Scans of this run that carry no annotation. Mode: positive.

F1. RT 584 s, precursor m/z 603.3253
abundant (> 20 %): 226.9537 535.3434 536.3419
less abundant (5–20 %): 158.9650 229.1494 294.9381 430.9016 451.2813 537.3367 601.4745

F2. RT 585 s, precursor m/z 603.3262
abundant (> 20 %): 226.9528 265.9641 535.3414 536.3420
less abundant (5–20 %): 158.9631 185.1307 197.9671 266.9841 537.3385 601.3810

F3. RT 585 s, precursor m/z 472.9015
abundant (> 20 %): 200.9518 226.9534
less abundant (5–20 %): 135.0041 158.9605 174.9496 320.0230 336.9281 413.3339 470.3867 471.3432

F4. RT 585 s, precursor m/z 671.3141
abundant (> 20 %): 226.9509 535.3475 536.3433
less abundant (5–20 %): 90.9751 142.9329 158.9646 200.9561 362.9305 537.3361 537.3516

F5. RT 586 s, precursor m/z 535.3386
abundant (> 20 %): 142.9386 535.3421
less abundant (5–20 %): 129.9880 226.9531 227.9554 321.2488
low abundance (≤ 5 %): 158.9690 197.9868 329.1770 467.3445

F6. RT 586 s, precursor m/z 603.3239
abundant (> 20 %): 226.9513 535.3431 536.3466
less abundant (5–20 %): 129.9885 214.1187 265.9643 362.9217 430.9182 522.3250 545.3472

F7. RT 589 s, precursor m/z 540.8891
abundant (> 20 %): 129.9837 200.9515 226.9473
less abundant (5–20 %): 158.9654 174.9542 197.9663 202.9601 237.1436 267.9628 268.9704

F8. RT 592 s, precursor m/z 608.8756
abundant (> 20 %): 200.9509 226.9504 260.9886 270.9736 336.9265 362.9220 404.9080
less abundant (5–20 %): 227.9608 337.9239 471.9234

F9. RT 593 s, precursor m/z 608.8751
abundant (> 20 %): 200.9506 265.9615 336.9253 404.9156
less abundant (5–20 %): 226.9470 252.8889 318.9049 388.8666 442.9106 583.8607

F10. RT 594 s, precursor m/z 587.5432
abundant (> 20 %): 200.9569 226.9488 336.9277 472.9035 587.5490
less abundant (5–20 %): 265.9468 430.9159 518.4008 584.4697 585.4697

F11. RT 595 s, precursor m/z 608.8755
abundant (> 20 %): 158.9626 197.9745 200.9516 226.9521 336.9261 404.9161 430.9083
less abundant (5–20 %): 298.9099 363.9344 472.8974

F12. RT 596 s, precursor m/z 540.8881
abundant (> 20 %): 200.9507
less abundant (5–20 %): 129.9881 132.9855 158.9681 196.0416 202.9649 265.9662 310.9268 311.9242 313.1803

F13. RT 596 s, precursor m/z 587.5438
abundant (> 20 %): 226.9481 587.5501
less abundant (5–20 %): 158.9658 164.9219 249.1618 333.9444 336.9259 404.9120 570.3973 585.4849

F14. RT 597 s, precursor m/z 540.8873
abundant (> 20 %): 200.9499
less abundant (5–20 %): 129.9895 135.0083 158.9616 199.9792 242.9451 265.9620 278.2203 301.1304 539.3478

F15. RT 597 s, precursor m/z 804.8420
abundant (> 20 %): 186.1225 226.9511 362.9267 430.9093 770.8539
less abundant (5–20 %): 387.8802 516.9293 531.9001 733.9496 773.0497

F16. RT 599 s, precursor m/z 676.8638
abundant (> 20 %): 200.9509 242.9232 265.9627 336.9274 362.9234 404.9130 405.9150 447.9049 472.9029
less abundant (5–20 %): 405.0078

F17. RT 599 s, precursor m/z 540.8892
abundant (> 20 %): 158.9646 200.9510
less abundant (5–20 %): 129.9849 201.1969 213.1087 226.9544 255.1348 328.1224 434.3167 539.3158

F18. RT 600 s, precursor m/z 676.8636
abundant (> 20 %): 200.9527 226.9507 336.9298 404.9120 472.9084 540.8840
less abundant (5–20 %): 158.9621 265.9590 404.8439 583.8587

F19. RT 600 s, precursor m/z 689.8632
abundant (> 20 %): 158.9594 216.9171 226.9511 294.9294 350.9364 352.9196 362.9249 430.8997
less abundant (5–20 %): 472.9027 608.8787

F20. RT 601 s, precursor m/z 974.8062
abundant (> 20 %): 226.9523 265.9604 362.9241 430.9203 498.9010 566.8967 634.8876 702.8765
less abundant (5–20 %): 158.9646 770.8469

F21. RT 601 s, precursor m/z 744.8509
abundant (> 20 %): 200.9535 226.9518 336.9308 362.9249 401.9541 404.9184 469.9182 470.9257 472.9038 540.8947

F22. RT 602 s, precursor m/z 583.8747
abundant (> 20 %): 158.9638 179.1572 200.9473 226.9491 227.9590 243.9429 298.9282 362.9341 506.4456 541.0881

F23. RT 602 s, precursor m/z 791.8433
abundant (> 20 %): 226.9527 362.9259
less abundant (5–20 %): 158.9650 404.9143 430.9092 432.9041 448.9971 540.8823 602.7963 676.8871

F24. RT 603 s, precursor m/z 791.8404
abundant (> 20 %): 158.9647 226.2214 226.9510 336.9242 430.9320 652.2972
less abundant (5–20 %): 262.0121 265.9650 365.1971 789.3875

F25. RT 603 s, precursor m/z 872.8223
abundant (> 20 %): 226.9500 362.9262 430.9203 634.9445 672.8593 702.8641
less abundant (5–20 %): 502.8777 540.1901 566.8992 807.3138

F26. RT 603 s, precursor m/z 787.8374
abundant (> 20 %): 158.9598 226.9508 242.9236 378.9216 379.9142 430.9321 514.8848 651.2901 652.3009
less abundant (5–20 %): 404.9100

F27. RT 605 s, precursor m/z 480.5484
abundant (> 20 %): 480.5535
less abundant (5–20 %): 158.9681 172.0160 200.9430 233.1613 242.2741 371.7945 411.2072 425.0471 478.2635

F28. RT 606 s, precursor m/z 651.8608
abundant (> 20 %): 142.9421 158.9650 164.9079 178.9173 197.9795 226.9492 243.9376 353.9176 392.9671 531.3524

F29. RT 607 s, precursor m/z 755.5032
abundant (> 20 %): 158.9627 226.9501 336.9275 404.9277 755.5035
less abundant (5–20 %): 109.0637 265.9568 294.9300 309.2065 362.9217

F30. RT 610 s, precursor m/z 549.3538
abundant (> 20 %): 142.9396 158.9600 226.9490 549.3596
less abundant (5–20 %): 107.9651 144.9359 237.1134 266.9673 459.2047 481.2734

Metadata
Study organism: Scleractinia
Acquired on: maXis
Preparation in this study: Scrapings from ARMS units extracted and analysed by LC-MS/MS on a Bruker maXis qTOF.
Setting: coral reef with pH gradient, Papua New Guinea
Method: maXis qTOF LC-MS
Material: ARMS unit scrapings
Dataset: Papua New Guinea pH gradient ARMS
Accession: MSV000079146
